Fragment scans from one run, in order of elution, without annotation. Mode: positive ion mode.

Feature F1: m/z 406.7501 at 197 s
80.053  12;
87.042  10;
89.058  100;
102.066  16;
103.037  15;
124.079  24;
131.072  6;
133.084  98;
146.093  12;
155.098  26;
177.111  48;
199.127  12;
221.136  17;
265.165  6

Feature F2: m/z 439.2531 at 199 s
87.042  9;
89.058  100;
90.062  8;
133.085  86;
144.076  34;
155.098  14;
166.089  55;
177.111  47;
188.103  40;
199.125  7;
210.115  21;
221.139  23;
232.128  13;
439.255  8

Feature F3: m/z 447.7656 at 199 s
87.042  10;
89.058  100;
133.084  68;
144.078  21;
166.089  32;
177.111  35;
188.102  28;
210.115  20;
221.139  19;
232.128  27;
233.068  13;
428.263  14;
439.254  41;
439.756  16

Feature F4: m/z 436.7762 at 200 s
80.053  13;
87.042  15;
89.058  94;
103.037  12;
133.084  100;
144.077  10;
155.097  13;
166.090  11;
177.111  51;
199.125  15;
210.114  15;
221.137  14;
428.262  14;
435.220  88

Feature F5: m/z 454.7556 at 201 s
89.058  80;
103.037  100;
133.083  99;
166.088  62;
173.082  28;
177.111  26;
181.059  31;
195.091  36;
210.116  43;
217.107  32;
221.141  27;
254.140  30;
261.137  30;
446.241  56

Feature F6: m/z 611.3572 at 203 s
87.042  28;
89.058  78;
133.084  100;
134.085  12;
177.111  45;
195.121  16;
283.173  22;
287.144  15;
327.196  11;
600.337  22;
600.832  12;
608.316  30;
608.823  18;
609.322  11

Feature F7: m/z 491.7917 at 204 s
87.044  16;
89.057  100;
133.084  72;
144.077  24;
166.088  14;
177.112  76;
188.102  30;
199.123  10;
210.118  27;
221.140  18;
254.143  18;
276.160  12;
483.281  53;
483.783  21

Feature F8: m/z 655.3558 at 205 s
89.058  10;
133.084  9;
177.111  5;
277.094  3;
393.206  3;
437.234  5;
481.256  3;
644.362  15;
644.868  16;
645.368  4;
652.347  31;
652.849  19;
653.364  10;
655.353  100

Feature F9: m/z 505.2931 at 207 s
89.058  100;
117.089  10;
124.079  10;
133.085  69;
144.075  29;
155.097  9;
166.089  34;
177.111  57;
188.102  24;
210.114  15;
221.140  19;
232.129  13;
254.142  19;
502.265  11

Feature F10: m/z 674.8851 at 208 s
89.058  79;
133.085  100;
177.110  36;
287.150  14;
305.154  15;
349.182  20;
393.209  23;
437.233  20;
525.289  20;
569.318  20;
663.890  15;
666.378  74;
666.881  43;
667.389  16

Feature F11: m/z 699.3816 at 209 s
89.058  12;
133.084  10;
177.110  4;
349.182  3;
393.212  4;
437.239  4;
481.260  4;
688.387  16;
688.891  15;
689.391  7;
696.369  24;
696.886  22;
697.391  14;
699.381  100

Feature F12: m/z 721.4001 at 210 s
87.042  4;
89.058  12;
133.085  13;
177.114  5;
481.264  3;
710.402  16;
710.904  9;
711.406  6;
711.897  3;
718.384  27;
718.900  20;
719.407  12;
719.881  3;
721.393  100

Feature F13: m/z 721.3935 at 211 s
89.058  8;
133.084  17;
177.111  5;
437.236  5;
481.268  7;
525.291  4;
569.313  4;
710.404  17;
710.905  13;
711.403  5;
718.382  28;
718.892  20;
719.401  15;
721.393  100

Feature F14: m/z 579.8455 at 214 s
89.058  49;
131.067  15;
133.084  71;
144.076  20;
177.112  52;
188.102  19;
232.129  23;
298.163  16;
568.858  19;
569.359  20;
571.334  59;
571.837  30;
577.380  12;
579.849  100

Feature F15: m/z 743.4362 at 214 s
89.059  88;
133.085  100;
177.110  35;
221.139  23;
283.175  11;
371.229  11;
459.286  12;
732.415  23;
732.919  21;
733.424  12;
740.393  23;
740.923  44;
741.429  35;
741.927  18

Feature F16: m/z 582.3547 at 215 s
80.053  7;
87.043  9;
89.058  72;
102.066  13;
124.080  12;
133.084  100;
155.098  25;
177.110  58;
199.123  18;
221.139  40;
243.151  13;
265.164  13;
579.848  17;
580.343  8

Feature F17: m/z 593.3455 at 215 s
89.058  100;
133.084  84;
166.089  25;
177.110  60;
188.103  15;
210.116  45;
221.141  35;
232.129  20;
254.144  18;
265.162  14;
276.153  15;
589.820  15;
590.315  21;
593.339  30

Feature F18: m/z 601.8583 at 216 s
80.054  13;
89.058  100;
133.085  75;
144.074  18;
166.090  13;
177.111  57;
188.101  12;
232.127  17;
245.135  12;
590.872  17;
591.380  30;
593.350  56;
593.849  25;
601.858  63

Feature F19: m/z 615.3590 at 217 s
89.058  100;
133.085  74;
144.076  17;
166.089  25;
177.111  46;
188.102  17;
210.117  29;
221.136  12;
232.128  32;
254.142  12;
611.832  12;
612.335  20;
613.365  15;
615.356  13

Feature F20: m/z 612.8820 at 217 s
87.043  10;
89.058  76;
133.085  100;
144.077  11;
166.090  12;
177.109  35;
188.103  34;
221.137  39;
243.151  17;
254.139  10;
276.155  13;
343.167  10;
593.342  14;
611.330  100

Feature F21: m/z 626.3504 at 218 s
89.058  12;
133.083  9;
177.109  10;
232.129  5;
254.139  5;
541.001  8;
615.368  8;
615.864  6;
623.029  70;
623.341  14;
623.867  21;
624.039  27;
624.377  13;
626.352  100

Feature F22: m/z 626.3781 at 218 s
87.042  9;
89.058  46;
133.084  60;
177.111  32;
199.124  9;
221.137  12;
243.150  9;
265.169  8;
615.862  10;
622.028  7;
623.030  100;
623.865  16;
624.032  29;
624.371  14

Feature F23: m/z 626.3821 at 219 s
89.058  40;
124.077  7;
133.084  41;
155.098  13;
177.111  38;
199.126  7;
221.137  22;
243.151  12;
265.164  7;
541.002  6;
622.033  7;
623.032  100;
624.035  30;
624.372  6

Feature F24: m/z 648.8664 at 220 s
89.057  13;
124.080  7;
133.083  17;
177.110  21;
178.112  5;
193.048  6;
199.124  5;
637.382  14;
637.875  7;
645.356  9;
645.881  25;
646.381  23;
646.900  22;
648.866  100

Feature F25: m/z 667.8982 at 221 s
87.043  39;
89.057  59;
133.084  65;
175.110  24;
177.110  45;
232.128  20;
265.168  20;
656.905  21;
657.428  20;
659.384  36;
659.877  32;
665.419  45;
665.931  20;
667.902  100

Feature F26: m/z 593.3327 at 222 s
164.070  4;
211.120  3;
225.137  4;
285.161  7;
343.165  100;
344.171  63;
345.173  11;
467.239  3;
468.249  8;
469.253  7;
591.318  54;
593.333  54

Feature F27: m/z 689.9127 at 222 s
87.038  12;
89.059  51;
133.086  46;
177.111  18;
287.172  11;
416.111  9;
461.781  14;
579.168  10;
681.392  22;
681.905  11;
687.435  32;
687.870  11;
688.329  13;
689.914  100

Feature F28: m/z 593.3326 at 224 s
164.069  4;
211.123  4;
225.137  4;
285.159  10;
343.165  100;
344.171  72;
345.176  15;
466.237  4;
467.239  4;
468.249  10;
469.254  10;
470.262  5;
591.318  54;
593.333  88

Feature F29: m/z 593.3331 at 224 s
211.122  4;
225.138  4;
285.159  10;
343.164  100;
344.171  62;
345.176  18;
466.236  4;
467.238  3;
468.250  8;
469.255  7;
470.262  11;
591.318  50;
593.333  70

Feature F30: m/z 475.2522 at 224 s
89.057  32;
124.082  7;
133.085  18;
137.060  4;
144.076  5;
146.092  5;
155.101  7;
166.092  5;
177.112  11;
199.124  5;
210.119  5;
221.130  6;
276.154  3;
475.252  100

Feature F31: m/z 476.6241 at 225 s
87.042  13;
89.058  100;
102.066  33;
124.080  40;
133.085  80;
134.089  8;
146.092  34;
155.099  17;
177.111  41;
188.107  8;
221.116  9;
221.139  18;
415.253  8;
474.249  8

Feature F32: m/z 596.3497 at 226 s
211.122  5;
225.139  4;
285.160  16;
343.164  60;
344.171  100;
345.176  40;
346.180  8;
468.248  18;
469.257  12;
470.265  23;
471.267  7;
593.333  85;
594.337  41;
596.352  14

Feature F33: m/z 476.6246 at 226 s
80.054  24;
87.041  19;
89.058  69;
90.063  20;
102.066  25;
117.088  18;
124.079  13;
131.070  13;
133.084  100;
146.090  33;
155.096  27;
177.109  61;
199.124  16;
205.105  14

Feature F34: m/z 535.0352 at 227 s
182.945  4;
183.952  15;
188.073  18;
201.965  7;
278.990  5;
293.958  12;
301.978  14;
302.987  81;
303.986  5;
304.993  5;
348.976  32;
533.027  7;
533.289  8;
535.035  100

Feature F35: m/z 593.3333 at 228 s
164.069  5;
211.121  6;
225.137  4;
271.143  3;
285.158  11;
343.164  100;
344.171  75;
345.176  20;
467.242  3;
468.248  10;
469.255  8;
470.261  8;
591.318  42;
593.333  84

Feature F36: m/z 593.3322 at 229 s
164.070  5;
211.121  6;
225.137  4;
271.143  4;
285.160  13;
343.164  100;
344.171  78;
345.177  22;
346.181  4;
468.249  13;
469.256  9;
470.262  8;
591.317  48;
593.333  100

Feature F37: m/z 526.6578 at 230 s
80.055  18;
87.042  13;
89.058  100;
124.083  13;
133.085  96;
155.101  13;
166.086  21;
177.109  69;
188.102  34;
199.127  35;
215.128  35;
221.141  27;
265.155  14;
316.139  16

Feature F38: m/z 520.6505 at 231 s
80.055  18;
87.043  34;
89.058  100;
124.081  23;
133.084  40;
146.091  21;
168.106  28;
177.113  82;
187.147  12;
199.123  26;
221.143  24;
272.133  12;
336.686  12;
360.897  14

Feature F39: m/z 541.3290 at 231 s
89.059  96;
124.079  16;
133.085  100;
134.088  14;
144.075  13;
146.093  20;
166.087  22;
177.110  28;
181.085  14;
215.125  58;
216.132  12;
221.134  29;
355.968  15;
539.266  32

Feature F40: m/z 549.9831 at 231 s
80.052  23;
89.058  79;
124.084  17;
133.084  100;
166.085  18;
177.114  91;
188.102  33;
199.127  18;
232.129  15;
243.145  17;
254.145  21;
261.130  16;
547.627  13;
548.359  13

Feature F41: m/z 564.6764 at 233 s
89.042  14;
89.059  100;
102.067  29;
124.079  14;
133.086  91;
155.099  43;
175.090  14;
177.113  76;
188.104  17;
221.138  55;
254.142  19;
271.168  13;
561.972  11;
562.961  18

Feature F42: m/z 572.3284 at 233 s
89.058  81;
102.066  41;
117.088  28;
124.079  40;
133.084  100;
166.089  38;
175.097  24;
177.111  73;
199.128  20;
215.128  44;
221.134  27;
254.142  40;
391.204  19;
564.654  22

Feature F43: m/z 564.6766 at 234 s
87.047  22;
89.058  100;
102.066  22;
131.070  16;
133.084  93;
144.074  23;
155.097  36;
168.107  29;
177.108  88;
178.113  16;
199.122  22;
221.140  26;
276.160  20;
562.344  20

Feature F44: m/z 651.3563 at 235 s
89.058  4;
133.081  2;
177.111  3;
197.118  2;
232.123  2;
346.010  2;
353.224  2;
463.251  3;
481.183  2;
513.681  2;
538.367  3;
648.413  2;
649.221  3;
651.356  100

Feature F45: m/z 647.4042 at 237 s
89.057  20;
144.077  10;
177.111  14;
215.126  100;
216.128  15;
221.132  11;
259.151  19;
269.239  10;
303.173  20;
374.141  10;
611.359  10;
629.375  21;
630.378  10;
647.411  25

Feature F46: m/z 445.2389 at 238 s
97.064  6;
128.068  6;
156.102  6;
161.131  13;
168.105  5;
189.171  6;
237.195  5;
273.233  7;
279.125  6;
428.317  44;
429.312  16;
430.329  39;
431.329  7;
445.243  100

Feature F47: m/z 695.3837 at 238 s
89.058  3;
133.097  2;
138.094  1;
215.126  2;
507.285  2;
508.279  1;
533.270  2;
643.347  1;
657.349  1;
665.370  1;
680.241  1;
692.419  1;
693.342  1;
695.384  100

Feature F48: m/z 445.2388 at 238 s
133.082  8;
159.111  9;
161.134  22;
166.093  11;
223.129  8;
230.085  9;
255.214  9;
272.817  13;
273.222  9;
428.319  100;
429.314  20;
430.330  49;
443.220  9;
445.241  97

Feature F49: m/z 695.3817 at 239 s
133.087  3;
163.053  2;
168.057  2;
171.057  2;
181.084  2;
215.127  2;
235.125  2;
277.126  2;
283.110  2;
677.253  2;
686.968  2;
691.435  2;
692.427  4;
695.382  100

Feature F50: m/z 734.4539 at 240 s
125.093  9;
133.084  21;
134.091  7;
177.108  7;
215.126  100;
216.134  12;
259.156  20;
303.178  15;
347.210  13;
569.306  9;
691.054  7;
717.426  6;
718.402  10;
734.455  60

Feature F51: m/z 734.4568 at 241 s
89.058  17;
133.083  16;
134.089  19;
215.127  89;
216.131  29;
259.154  33;
339.086  11;
347.208  22;
348.205  15;
374.098  12;
670.205  11;
717.417  23;
718.442  13;
734.454  100

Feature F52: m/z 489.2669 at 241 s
80.056  9;
81.054  5;
89.056  9;
133.086  8;
152.069  6;
168.109  6;
177.107  8;
199.118  12;
227.185  6;
230.095  6;
452.344  6;
469.284  6;
487.335  6;
489.266  100

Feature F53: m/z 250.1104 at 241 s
97.989  4;
107.083  5;
125.062  5;
134.044  14;
174.137  5;
182.049  100;
183.054  13;
194.047  19;
208.101  5;
217.111  11;
219.158  5;
227.028  4;
237.118  8;
250.108  100

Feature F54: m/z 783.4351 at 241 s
133.084  3;
182.078  2;
215.129  5;
259.151  2;
304.184  2;
375.129  2;
379.253  2;
484.530  2;
595.326  3;
779.491  3;
780.352  3;
780.476  3;
781.374  2;
783.435  100

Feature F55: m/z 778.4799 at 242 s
89.063  11;
133.085  12;
177.109  8;
181.101  8;
215.126  100;
259.153  33;
286.170  10;
303.181  14;
309.191  8;
494.847  7;
523.304  8;
607.665  8;
642.218  10;
778.487  78

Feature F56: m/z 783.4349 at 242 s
86.098  3;
89.059  5;
215.123  4;
216.131  3;
243.135  4;
250.117  3;
304.195  3;
372.091  3;
387.158  3;
421.105  3;
685.213  3;
779.502  4;
781.451  6;
783.435  100

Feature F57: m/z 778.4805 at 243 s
133.083  15;
135.079  9;
162.918  9;
215.127  100;
216.142  8;
259.153  12;
278.140  9;
347.198  12;
387.811  9;
511.256  8;
664.296  9;
743.439  11;
775.259  11;
778.479  72

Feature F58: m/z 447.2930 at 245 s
128.069  2;
161.131  2;
193.049  5;
194.053  2;
215.129  3;
237.075  5;
359.684  2;
409.239  4;
427.246  8;
428.258  3;
428.312  18;
429.317  6;
430.331  6;
447.292  100

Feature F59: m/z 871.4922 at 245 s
177.088  6;
187.117  6;
215.126  18;
315.080  6;
472.068  6;
643.118  6;
709.277  6;
758.354  7;
799.858  6;
810.566  9;
867.525  8;
867.577  6;
868.545  10;
871.489  100

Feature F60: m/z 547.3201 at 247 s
146.096  6;
147.081  5;
200.109  5;
225.138  14;
243.986  5;
299.175  100;
300.177  25;
319.213  5;
407.110  6;
415.188  5;
418.118  5;
472.808  6;
544.359  7;
547.319  68

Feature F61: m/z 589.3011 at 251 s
299.139  28;
333.185  15;
346.191  44;
347.192  10;
348.208  13;
405.201  7;
406.213  13;
421.235  7;
464.217  33;
465.225  33;
466.231  49;
467.232  8;
512.331  8;
589.305  100

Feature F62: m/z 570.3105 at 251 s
147.082  9;
273.218  10;
383.294  21;
412.316  41;
413.325  12;
430.331  84;
431.341  23;
453.097  11;
472.340  19;
490.357  90;
491.353  27;
510.286  25;
554.314  11;
570.312  100

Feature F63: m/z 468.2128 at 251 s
199.119  6;
255.112  8;
271.107  6;
287.140  7;
299.135  9;
331.129  7;
334.154  8;
343.125  7;
344.138  8;
391.178  8;
408.188  31;
409.195  12;
465.198  6;
468.213  100

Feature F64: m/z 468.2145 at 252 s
81.032  8;
213.078  8;
226.113  7;
227.114  13;
306.080  7;
343.129  14;
347.179  10;
373.158  11;
390.179  7;
391.165  14;
408.188  25;
409.190  17;
466.196  10;
468.214  100

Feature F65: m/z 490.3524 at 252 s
81.068  9;
95.084  8;
147.080  11;
161.131  12;
173.129  8;
255.210  14;
273.220  46;
383.292  13;
412.322  57;
430.332  100;
431.330  21;
443.322  8;
472.342  17;
490.353  85

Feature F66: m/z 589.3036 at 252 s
299.139  27;
333.183  22;
346.193  40;
347.195  10;
348.202  12;
392.199  9;
405.203  7;
406.213  22;
421.236  21;
464.219  60;
465.225  46;
466.232  70;
467.235  25;
589.303  100

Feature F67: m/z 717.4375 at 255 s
121.062  12;
147.078  25;
173.095  24;
174.096  7;
207.136  12;
267.174  18;
268.178  8;
295.207  22;
323.202  14;
324.201  7;
341.211  35;
359.222  100;
360.225  25;
717.438  8

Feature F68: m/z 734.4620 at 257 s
295.205  8;
313.216  30;
314.217  5;
341.211  27;
342.212  8;
359.220  100;
360.225  23;
361.229  4;
376.246  5;
381.203  62;
382.205  5;
397.167  3;
433.189  4

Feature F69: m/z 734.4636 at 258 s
295.208  11;
313.215  22;
314.215  4;
341.209  26;
342.216  6;
359.221  100;
360.225  22;
361.229  3;
376.251  3;
381.203  60

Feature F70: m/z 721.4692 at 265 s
173.132  6;
174.134  7;
267.176  10;
295.203  7;
297.222  11;
341.211  30;
343.222  7;
344.231  8;
345.240  7;
359.217  21;
361.236  100;
362.240  22;
363.248  11;
719.418  7

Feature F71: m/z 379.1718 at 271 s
159.114  3;
163.055  3;
206.162  3;
238.161  3;
241.143  3;
268.926  3;
300.243  3;
308.169  3;
319.151  19;
321.201  3;
323.249  3;
337.188  3;
355.058  3;
379.172  100

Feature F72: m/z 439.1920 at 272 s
131.088  7;
133.101  8;
159.114  6;
199.106  5;
237.143  5;
259.132  7;
260.137  6;
319.151  15;
379.172  11;
380.178  7;
385.243  5;
435.203  4;
436.202  5;
439.195  100

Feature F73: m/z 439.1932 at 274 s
132.000  3;
153.065  4;
177.127  4;
190.125  4;
227.167  4;
259.133  3;
260.135  3;
285.169  3;
295.094  4;
319.155  4;
379.170  17;
380.183  4;
405.207  3;
439.194  100

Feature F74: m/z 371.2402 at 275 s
119.066  7;
177.128  22;
185.032  8;
193.186  6;
210.911  7;
211.158  7;
217.160  6;
237.153  16;
311.205  7;
332.161  7;
346.189  7;
355.262  10;
369.190  7;
371.240  100

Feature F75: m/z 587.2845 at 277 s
133.101  6;
211.132  5;
229.134  7;
240.122  8;
256.119  9;
270.135  6;
273.118  5;
299.136  82;
300.146  7;
470.261  5;
558.044  5;
584.253  9;
585.260  18;
587.290  100

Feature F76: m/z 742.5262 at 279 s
253.192  5;
281.224  13;
299.236  23;
300.239  7;
327.227  13;
345.243  46;
346.246  8;
361.234  3;
363.254  100;
364.256  19;
365.259  3;
380.276  9;
381.187  4;
385.233  24

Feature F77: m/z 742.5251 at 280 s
297.218  9;
299.237  26;
327.230  11;
343.225  14;
345.242  41;
346.247  11;
361.234  19;
362.240  15;
363.251  100;
364.255  25;
383.217  43;
384.222  11;
385.233  55;
401.229  14

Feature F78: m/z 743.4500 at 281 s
299.237  10;
317.245  9;
345.242  19;
346.242  8;
361.238  17;
362.241  14;
363.253  54;
364.259  19;
383.219  100;
384.224  23;
385.234  56;
386.236  12;
401.231  25;
743.451  16

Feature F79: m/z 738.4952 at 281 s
269.189  12;
297.221  23;
299.234  13;
315.230  27;
327.231  16;
343.226  60;
345.242  38;
361.236  100;
362.240  24;
363.251  62;
364.252  13;
378.265  21;
383.218  37;
401.232  22

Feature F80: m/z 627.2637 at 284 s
89.060  15;
101.065  12;
227.919  14;
236.089  13;
250.991  12;
265.968  14;
292.009  18;
544.172  13;
567.258  19;
624.036  100;
624.765  14;
625.031  22;
625.238  15;
627.267  18

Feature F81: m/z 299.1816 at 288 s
81.070  5;
133.103  3;
137.137  2;
145.101  7;
165.091  2;
169.125  2;
179.140  3;
209.051  3;
232.125  4;
252.038  3;
261.073  4;
280.233  3;
297.139  4;
299.183  100

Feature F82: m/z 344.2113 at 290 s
100.081  3;
121.062  4;
146.058  7;
147.055  6;
185.073  4;
187.085  4;
199.087  3;
203.144  3;
206.067  5;
219.084  6;
284.202  6;
285.197  15;
327.228  4;
344.211  100

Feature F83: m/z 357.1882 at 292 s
91.009  11;
109.101  8;
136.076  7;
149.124  7;
155.033  7;
161.133  12;
199.110  7;
229.164  8;
239.165  7;
284.985  8;
330.156  8;
340.220  8;
355.254  8;
357.188  100

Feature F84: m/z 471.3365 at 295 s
133.084  4;
171.137  100;
172.139  10;
453.306  13;
454.310  5;
471.334  4

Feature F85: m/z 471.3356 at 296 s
89.058  4;
133.083  4;
171.137  100;
172.140  14;
453.306  18;
454.312  5;
471.337  4

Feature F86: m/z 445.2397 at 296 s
147.080  3;
147.113  3;
163.150  3;
202.106  3;
237.155  3;
267.174  3;
275.108  3;
319.133  9;
387.241  6;
393.287  3;
411.289  6;
424.101  3;
429.297  12;
445.241  100

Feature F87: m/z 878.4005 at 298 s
308.126  100;
309.127  14;
326.134  13;
563.344  7;
593.262  31;
594.270  10

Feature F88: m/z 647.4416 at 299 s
89.058  5;
133.083  6;
171.137  100;
172.140  11;
629.415  10;
630.418  4;
647.438  15

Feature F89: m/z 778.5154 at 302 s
89.058  14;
127.111  4;
133.083  11;
171.137  100;
172.141  15;
325.253  4;
343.227  4;
371.250  4;
389.263  4;
761.486  5;
762.502  6;
778.516  99

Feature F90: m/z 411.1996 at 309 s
93.067  7;
149.132  15;
209.146  4;
289.176  4;
291.149  10;
292.155  4;
349.199  8;
351.184  14;
352.179  7;
355.136  3;
371.095  3;
405.162  4;
409.221  39;
411.198  100

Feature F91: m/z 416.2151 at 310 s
119.084  100;
120.087  14;
135.078  12;
416.217  4

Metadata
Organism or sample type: Homo sapiens
Acquired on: maXis
Study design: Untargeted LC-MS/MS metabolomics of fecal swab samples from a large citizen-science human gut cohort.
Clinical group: unhealthy (not otherwise specified)
Material: feces
Extract: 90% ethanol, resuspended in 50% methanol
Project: AmericanGut3K dataset
